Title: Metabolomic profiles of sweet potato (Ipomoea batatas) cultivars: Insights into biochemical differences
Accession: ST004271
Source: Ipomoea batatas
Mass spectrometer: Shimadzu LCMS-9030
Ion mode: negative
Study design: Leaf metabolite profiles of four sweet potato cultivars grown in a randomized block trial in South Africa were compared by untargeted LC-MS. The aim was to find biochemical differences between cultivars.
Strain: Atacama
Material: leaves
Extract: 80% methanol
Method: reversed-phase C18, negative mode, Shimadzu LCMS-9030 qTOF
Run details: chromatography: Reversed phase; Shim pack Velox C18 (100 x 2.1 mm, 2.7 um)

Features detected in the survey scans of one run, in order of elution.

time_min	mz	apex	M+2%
0.76	435.0146	1.2e3	-
0.76	371.8828	1.1e3	-
0.76	454.1059	1.1e3	-
0.77	318.0586	1.4e3	-
0.77	365.0842	1.3e3	-
0.77	405.0639	3.0e3	-
0.77	441.0779	1.8e3	-
0.78	221.0301	1.8e3	-
0.78	187.0252	1.1e3	-
0.78	399.0301	1.1e3	-
0.78	413.0943	1.6e3	-
0.79	563.1478	1.4e3	-
0.80	513.1162	2.7e3	-
0.80	319.0076	1.8e3	-
0.80	347.0233	1.5e3	-
0.80	432.1085	2.1e3	-
0.80	611.1461	1.4e3	-
0.81	117.0190	1.4e3	-
0.81	337.0446	1.3e3	-
0.81	586.0488	1.5e3	-
0.81	462.1552	1.2e3	-
0.82	333.9270	1.1e3	-
0.82	459.1360	1.7e3	-
0.82	311.0071	1.2e3	-
0.82	365.0867	1.3e3	-
0.83	147.0296	4.2e3	-
0.83	440.0824	2.6e3	-
0.83	303.0342	1.6e3	-
0.83	333.9632	1.7e3	-
0.83	423.0779	1.2e3	-
0.83	282.0844	1.1e3	-
0.83	407.0398	1.2e3	-
0.83	565.0493	1.1e3	-
0.83	302.9956	1.0e3	-
0.84	371.1212	1.5e3	-
0.84	379.0350	1.4e3	-
0.84	435.9957	1.2e3	-
0.84	484.0166	2.2e3	-
0.84	505.1420	1.6e3	-
0.85	312.0952	1.9e3	-
